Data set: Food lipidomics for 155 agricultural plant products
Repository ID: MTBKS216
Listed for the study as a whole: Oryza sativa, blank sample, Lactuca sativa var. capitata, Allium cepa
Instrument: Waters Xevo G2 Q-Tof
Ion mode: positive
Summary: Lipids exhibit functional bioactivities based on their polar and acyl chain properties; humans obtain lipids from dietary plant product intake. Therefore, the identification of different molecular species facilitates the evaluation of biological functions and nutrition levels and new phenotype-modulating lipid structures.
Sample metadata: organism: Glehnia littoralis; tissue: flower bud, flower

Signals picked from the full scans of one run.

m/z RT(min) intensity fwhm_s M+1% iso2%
216.034 0.55 3.1e2 10 - -
409.003 0.60 1.4e3 9 - -
345.146 0.60 5.1e2 11 - -
533.145 0.63 1.5e3 9 - -
388.174 0.63 6.2e2 13 - -
201.020 0.63 5.4e2 10 - -
199.173 0.63 2.5e2 17 - -
232.037 0.66 1.3e3 11 - -
218.020 0.66 1.3e3 24 - -
375.155 0.66 4.8e2 25 - -
360.175 0.73 8.0e2 11 - -
371.153 0.73 7.3e2 7 - -
169.103 0.73 7.2e2 7 - -
147.932 0.76 6.7e2 12 - -
295.187 0.76 6.6e2 18 - -
193.085 0.76 4.6e2 8 - -
277.179 0.78 4.7e2 9 - -
118.088 0.78 2.8e2 14 - -
225.163 0.84 3.1e2 9 - -
221.186 0.86 3.5e2 7 - -
296.227 0.86 3.3e2 6 - -
182.988 0.86 2.8e2 11 - -
203.178 0.88 7.6e2 10 - -
381.166 0.88 3.8e2 4 - -
199.168 0.88 3.5e2 8 - -
171.152 0.89 1.2e3 3 - -
241.162 0.89 5.3e2 6 - -
276.206 0.89 3.0e2 2 - -
188.958 0.90 6.8e2 2 - -
395.201 0.90 4.4e2 5 - -
301.180 0.90 3.2e2 2 - -
275.163 0.90 2.8e2 3 - -
149.933 0.90 8.1e2 17 - -
144.985 0.90 5.3e2 9 - -
257.192 0.90 5.3e2 3 - -
294.207 0.90 4.0e2 3 - -
149.022 0.90 3.0e2 3 - -
173.094 0.90 2.6e2 2 - -
199.176 0.90 2.6e2 2 - -
272.104 0.90 9.9e2 3 - -
288.289 0.90 7.0e2 5 - -
149.100 0.90 2.5e2 7 - -
234.049 0.91 9.9e2 2 - -
395.225 0.91 4.1e2 2 - -
157.102 0.91 4.0e2 2 - -
141.957 0.91 3.1e2 2 - -
418.241 0.91 7.8e2 1 - -
190.959 0.91 5.9e2 12 - -
277.219 0.91 3.8e2 7 - -
293.214 0.91 3.5e2 3 - -
419.202 0.91 2.8e2 2 - -
289.298 0.92 3.2e2 4 - -
251.189 0.92 3.0e2 2 - -
169.132 0.92 2.9e2 5 - -
287.216 0.92 4.0e2 4 - -
203.181 0.93 1.1e3 7 - -
227.164 0.93 6.2e2 3 - -
155.978 0.93 4.8e2 2 - -
129.102 0.93 3.0e2 1 - -
139.043 0.94 3.6e2 1 - -
313.139 0.94 2.7e2 1 - -
219.173 0.94 1.1e3 2 - -
145.067 0.94 5.0e2 1 - -
276.195 0.94 3.7e2 3 - -
295.165 0.94 2.6e2 3 - -
193.050 0.94 9.6e2 3 - -
145.102 0.94 3.7e2 4 - -
219.177 0.95 5.4e2 3 - -
188.958 0.95 7.3e2 1 - -
129.070 0.95 5.9e2 1 - -
213.167 0.95 3.6e2 2 - -
199.173 0.95 3.2e2 1 - -
259.169 0.95 2.8e2 2 - -
275.201 0.96 1.9e3 5 - -
147.933 0.96 1.0e3 7 - -
220.180 0.96 3.7e2 2 - -
204.183 0.96 3.2e2 1 - -
294.203 0.97 1.0e3 5 - -
294.208 0.97 9.3e2 3 - -
155.975 0.97 4.0e2 3 - -
275.163 0.97 3.4e2 4 - -
213.157 0.97 3.3e2 3 - -
297.182 0.97 3.1e2 2 - -
272.202 0.97 6.3e2 7 - -
170.131 0.97 6.1e2 10 - -
171.151 0.97 5.4e2 1 - -
243.177 0.97 5.1e2 2 - -
255.175 0.98 6.0e2 4 - -
235.169 0.98 5.6e2 2 - -
143.089 0.98 3.3e2 3 - -
276.208 0.98 6.4e2 3 - -
234.052 0.99 6.4e2 3 - -
227.170 0.99 5.0e2 1 - -
197.002 0.99 4.7e2 2 - -
189.161 0.99 4.3e2 2 - -
222.122 0.99 3.1e2 2 - -
157.101 0.99 3.0e2 2 - -
391.281 1.00 3.8e2 2 - -
118.087 1.00 3.2e2 2 - -
275.198 1.00 1.7e3 4 20 -
